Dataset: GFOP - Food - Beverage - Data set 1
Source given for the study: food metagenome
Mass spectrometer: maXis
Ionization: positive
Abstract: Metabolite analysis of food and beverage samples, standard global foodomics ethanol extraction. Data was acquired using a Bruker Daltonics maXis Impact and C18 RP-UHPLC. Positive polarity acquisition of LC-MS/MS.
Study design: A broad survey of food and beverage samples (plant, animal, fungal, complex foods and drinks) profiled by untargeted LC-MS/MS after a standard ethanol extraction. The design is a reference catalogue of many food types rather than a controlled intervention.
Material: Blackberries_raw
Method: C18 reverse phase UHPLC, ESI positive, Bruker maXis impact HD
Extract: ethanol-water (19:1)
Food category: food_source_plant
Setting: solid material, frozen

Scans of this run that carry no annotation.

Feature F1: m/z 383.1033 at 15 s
131.0168 3
143.0190 10
144.0189 4
146.0232 2
155.0224 8
161.0287 14
173.0296 15
191.0380 9
200.0437 9
201.0439 3
203.0518 100
204.0524 6
221.0606 2
233.0484 3
381.0789 5

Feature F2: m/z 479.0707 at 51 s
185.0119 14
203.0240 49
204.0256 8
205.0085 5
215.0279 7
221.0324 100
222.0357 6
223.0238 6
233.0338 11
239.0415 25
240.0220 6
243.0464 20
251.0407 17
256.1160 17
257.0688 6
257.0981 9
259.0217 32
277.0239 23
295.0307 6
315.0741 5
331.0687 14
332.0733 6
343.0662 18
349.0812 7
479.0691 5

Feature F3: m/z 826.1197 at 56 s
188.0704 24
189.0732 3
203.0529 3
205.0969 14
622.0294 100
623.0310 15

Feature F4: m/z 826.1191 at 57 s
188.0701 27
189.0727 4
203.0526 4
205.0969 14
206.0995 2
622.0283 100
623.0319 17
624.0361 2

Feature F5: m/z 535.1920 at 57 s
144.0815 2
146.0596 11
159.0921 5
188.0704 100
189.0732 12
205.0963 22
206.0999 4
287.0521 3
353.0839 3

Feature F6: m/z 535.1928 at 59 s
144.0778 4
146.0607 11
159.0918 4
188.0703 100
189.0723 10
205.0963 27
206.1015 4
287.0540 7
353.0835 8

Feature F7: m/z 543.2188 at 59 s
146.0588 10
188.0705 100
189.0724 12
205.0953 19

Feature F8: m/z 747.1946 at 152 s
273.0729 5
275.0531 3
279.0273 4
297.0385 3
321.0926 3
365.0831 5
431.0722 7
432.0782 4
449.0847 5
450.0883 4
457.1103 10
595.1392 8
596.1436 3
629.1155 4
747.1882 100

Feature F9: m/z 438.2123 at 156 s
119.0502 19
125.0587 14
137.0590 100
138.0618 14
143.0478 12
147.0426 35
149.0593 65
150.0690 13
151.0765 25
161.0597 31
162.0661 21
163.0751 13
175.0735 37
179.0710 16
241.0836 15
267.1005 12
273.1082 28
279.1017 17
285.1100 25
297.1134 17
299.1277 38
300.1311 14
311.1216 19
327.1209 34
328.1279 12
329.1379 26
341.1398 12
359.1475 26

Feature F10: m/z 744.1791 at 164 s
107.0476 16
139.0382 31
147.0445 40
151.0351 17
231.0644 30
245.0834 14
255.0616 18
257.0781 17
273.0756 100
274.0755 30
275.0537 17
285.0752 27
287.0569 30
382.0820 18
393.0995 25
409.0920 23
411.1037 34
431.0732 35
435.1258 20
449.0845 26
469.1061 14
491.0727 17
509.0701 15
595.1370 42
596.1451 15
611.1170 15
629.1213 50
630.1208 21

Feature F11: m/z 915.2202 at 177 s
287.0544 100
288.0580 17
289.0599 2
449.1078 67
450.1110 16
451.1146 2

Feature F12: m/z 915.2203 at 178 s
287.0545 100
288.0579 17
289.0600 3
449.1074 68
450.1112 15
451.1134 3

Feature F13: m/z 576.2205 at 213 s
107.0496 8
119.0492 8
131.0497 8
137.0591 55
147.0443 20
149.0583 9
151.0748 33
161.0591 43
162.0643 10
163.0748 93
164.0788 14
173.0213 11
179.0699 16
181.0852 50
189.0898 58
198.0515 32
207.1008 82
208.1039 13
216.0625 100
219.1003 14
255.0988 8
285.1123 16
287.1271 29
311.1281 28
312.1295 9
313.1424 21
325.1422 8
331.1534 30

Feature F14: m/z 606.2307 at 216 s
149.0582 18
153.0901 10
161.0588 30
161.0946 7
163.0743 44
167.0715 26
173.0204 8
177.0532 23
179.0700 9
181.0851 41
189.0899 57
190.0957 8
191.0691 22
192.0750 10
198.0507 18
207.1009 100
208.1046 19
209.0802 87
210.0845 16
216.0617 67
219.1015 29
220.1065 6
287.0545 36
341.1367 19
343.1498 10
361.1653 25
362.1688 8
373.1641 13

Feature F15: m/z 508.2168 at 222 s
123.0418 4
135.0837 2
137.0589 12
145.0309 3
147.0423 6
151.0757 11
161.0652 6
163.0740 12
164.0781 3
167.0711 3
181.0841 7
189.0917 7
193.0870 4
207.0993 6
219.0284 100
219.1037 3
220.0308 7
287.1219 2
295.0925 2
303.0392 4
311.1319 4
317.0247 4

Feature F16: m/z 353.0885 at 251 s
98.9745 22
116.9852 20
128.9873 10
134.9970 11
140.9874 13
142.9997 11
152.9869 12
158.9951 9
159.0814 9
161.0117 11
167.0696 100
168.0741 15
170.9969 20
173.0610 11
179.0259 8
187.0738 13
189.0075 12
190.0656 13
193.0435 17
201.0050 20
202.0466 14
205.0859 9
212.0518 8
215.0664 8
217.0854 17
219.0177 38
237.0270 28
293.0656 11

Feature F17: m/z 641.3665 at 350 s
598.2961 4
602.0162 5
622.0308 5
641.3666 100

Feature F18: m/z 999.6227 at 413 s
173.1317 15
175.1481 9
187.1475 30
189.1628 14
191.1425 16
191.1790 14
201.1631 31
203.1782 18
235.1322 49
247.1682 12
391.2997 31
392.3010 11
407.2951 10
409.3101 24
419.2943 24
435.2897 23
437.3051 100
438.3087 29
439.3175 15
451.2863 10
453.2997 26
455.3153 33
456.3187 10
471.3106 9
481.2940 32
482.2990 10
483.3130 9
953.6148 10

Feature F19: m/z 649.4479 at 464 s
337.1122 4
649.4486 100

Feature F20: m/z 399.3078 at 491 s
125.0002 3
184.0743 2
319.1949 3
320.2000 2
331.2125 3
337.2055 13
338.2075 4
355.2163 3
399.3084 100

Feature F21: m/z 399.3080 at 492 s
175.0157 3
184.0723 2
231.0792 3
319.1918 4
331.2130 3
337.2065 17
338.2083 3
355.2143 4
399.3090 100

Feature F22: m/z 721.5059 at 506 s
109.1011 8
263.2352 7
337.2777 13
338.2735 5
577.5200 17
595.4713 10
597.4846 9
598.4865 5
599.5014 65
600.5112 27
721.5075 100

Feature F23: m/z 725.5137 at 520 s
95.0860 3
107.0844 4
121.1005 3
123.1143 5
125.0012 2
133.1023 5
137.1295 5
147.1187 3
149.1315 5
183.0397 8
184.0121 3
184.0729 96
245.2242 3
263.2350 11
337.2733 14
338.2795 3
587.5087 2
597.4864 6
599.5021 100
600.5077 46
601.5115 11

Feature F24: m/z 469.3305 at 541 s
187.0354 44
188.0392 7
205.0478 4
466.4417 2
466.5338 100
467.5386 52
469.3328 9

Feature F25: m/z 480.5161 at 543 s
228.2350 4
256.2608 6
478.3211 4
480.5142 100

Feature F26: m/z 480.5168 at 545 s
228.2324 6
256.2652 8
478.5336 4
480.5150 100

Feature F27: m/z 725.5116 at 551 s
95.0867 4
107.0837 2
109.1020 4
121.1007 2
123.1169 4
124.9977 3
137.1322 3
147.1159 4
151.1492 2
163.1511 2
175.1489 2
183.0413 8
184.0730 100
185.0762 2
201.0529 2
245.2255 3
263.2370 12
264.2411 2
337.2733 15
338.2783 3
597.4888 5
598.4962 3
599.5038 98
600.5067 36
601.5153 6

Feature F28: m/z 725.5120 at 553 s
81.0707 2
95.0862 3
109.1012 4
121.1003 2
123.1166 4
135.1135 2
137.1332 3
163.1474 3
183.0401 8
184.0727 100
245.2203 3
263.2385 13
337.2746 15
596.4761 2
599.5048 89
600.5059 42
601.5065 8

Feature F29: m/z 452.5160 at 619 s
288.0550 5
452.5189 100

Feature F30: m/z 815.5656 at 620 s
81.0313 2
117.0911 4
175.1314 2
184.0729 2
186.1241 3
206.1384 2
215.1507 2
233.1767 2
284.8201 2
313.2693 2
353.2679 3
389.2543 5
445.2768 2
447.2963 3
505.3317 4
573.4902 2
575.4988 2
589.4725 2
591.4997 9
592.4991 2
621.4213 3
622.4271 2
679.4647 2
795.5502 2
813.6313 2
815.5601 100

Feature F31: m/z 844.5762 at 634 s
117.0872 3
157.1182 4
184.0715 6
186.1231 5
233.1750 3
379.2846 3
447.2912 4
505.3319 4
549.4808 4
563.3721 3
599.5039 7
617.5130 26
618.5109 7
619.5232 3
621.4202 9
679.4586 5
795.5372 6
842.2524 3
842.5604 2
842.6765 3
844.5807 100

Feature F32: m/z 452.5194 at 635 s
115.9652 5
452.5168 100

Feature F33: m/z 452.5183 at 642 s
187.0338 5
288.0621 8
452.5208 100

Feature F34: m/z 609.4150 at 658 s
203.0540 6
389.2466 4
409.2769 4
447.2907 4
448.2944 5
606.6967 4
607.5293 4
609.4114 100

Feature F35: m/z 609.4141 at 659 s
108.0870 3
203.0513 7
389.2380 5
409.2658 5
467.3142 3
505.3287 3
609.4119 100

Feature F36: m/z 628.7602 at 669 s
400.2766 5
438.2864 8
447.2934 6
467.8187 6
505.3380 7
628.7599 100

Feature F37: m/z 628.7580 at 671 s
157.1025 3
380.2446 7
429.2924 3
438.2868 3
467.3107 3
496.3266 3
525.3505 3
554.3730 3
563.3754 6
621.4138 3
622.4267 4
628.7599 100

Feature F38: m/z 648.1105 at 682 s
447.2989 8
467.3147 8
496.3228 9
496.8386 8
549.4896 46
550.4935 16
563.3721 7
648.1081 100

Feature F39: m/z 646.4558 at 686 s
351.2260 37
389.2449 25
409.2646 24
467.3181 29
467.8106 35
487.3180 28
505.3383 26
525.8493 25
549.4865 100
563.3689 29
583.4001 24
621.4240 35

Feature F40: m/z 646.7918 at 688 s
157.1020 25
273.1904 27
380.2467 24
389.2460 47
417.2445 42
438.2756 32
447.2948 68
452.2839 25
467.3043 24
549.4849 100
550.4910 24
563.3688 34
583.4033 29
591.3668 37
621.4125 53
632.0934 31
643.0933 30

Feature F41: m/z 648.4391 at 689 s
135.1153 2
175.1300 2
351.2283 2
380.2428 3
389.2499 3
409.2645 3
423.7563 2
438.7873 2
447.2944 3
467.3045 4
475.2825 3
496.3247 2
505.3432 4
549.4860 9
550.4998 3
621.4103 3
632.4297 3
646.5362 2
648.4400 100

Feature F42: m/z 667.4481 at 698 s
447.2885 4
510.5675 4
525.3439 3
549.4901 23
550.4913 11
571.4702 17
621.4127 5
667.4503 100

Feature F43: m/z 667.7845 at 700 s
87.0445 4
120.9687 4
239.2374 4
313.1987 3
380.2416 7
389.2547 5
417.2492 5
467.3128 5
475.2849 6
505.3404 4
510.3345 4
533.3287 5
549.4870 24
550.4923 12
563.3704 5
571.4719 20
572.4753 6
621.4111 3
622.0286 4
651.4379 5
651.7784 3
652.0991 5
652.4441 4
667.7865 100

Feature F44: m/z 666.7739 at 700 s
244.1626 4
409.2622 6
417.2474 7
438.2907 6
447.2918 4
452.2898 5
475.2899 5
481.3140 5
533.3405 5
549.4889 34
550.4935 8
563.3817 7
571.4703 26
572.4771 6
649.4228 5
651.4272 5
651.7824 4
666.7689 100

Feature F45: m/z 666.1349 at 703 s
87.0417 17
120.9652 24
157.1015 24
331.2128 17
359.2168 20
389.2556 24
409.2705 20
438.2860 26
438.7915 19
447.2928 40
475.2895 18
481.3081 17
505.3356 25
510.3281 24
510.8378 17
533.3226 18
539.3402 17
549.4901 100
550.4925 53
571.4750 43
572.4718 26
591.3690 17
621.4145 30
649.4101 20
651.4241 21
651.7802 26
652.1096 23

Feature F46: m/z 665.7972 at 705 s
120.9656 18
237.2221 15
313.1971 23
380.2435 19
380.7470 18
452.7817 17
467.2985 22
467.8090 28
496.3308 16
496.8398 15
505.3348 21
510.5658 21
525.3490 18
549.4866 100
550.4922 35
551.4979 18
571.4698 52
621.4181 18
622.4326 17

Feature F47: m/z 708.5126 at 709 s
180.9038 3
439.2000 8
495.2659 64
496.2695 16
497.2735 5
551.3292 100
552.3326 35
553.3321 7
607.3900 94
608.3930 38
609.3968 6
663.3661 4
663.4537 84
664.4614 43
665.4625 13
705.4570 3
705.7996 4
706.1426 3
706.4328 3
706.4686 3
708.5144 4

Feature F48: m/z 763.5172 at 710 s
101.0710 100
102.0742 6
575.5020 5
761.4486 8
763.5084 12

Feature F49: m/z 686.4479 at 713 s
365.2128 4
423.2601 7
452.2806 6
475.2932 5
481.3102 4
481.8087 4
533.3222 4
534.3304 4
591.3696 5
649.4131 8
670.7762 9
671.7924 4
684.4346 7
686.4511 100

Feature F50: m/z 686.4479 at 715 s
365.7180 5
417.2395 5
475.2847 6
510.3275 6
533.3244 7
649.4100 6
671.1213 7
683.4364 5
684.4349 8
686.4531 100

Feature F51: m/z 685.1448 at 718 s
87.0442 61
389.2536 47
438.2910 84
563.3779 52
670.7852 100
679.4648 61
683.4333 82
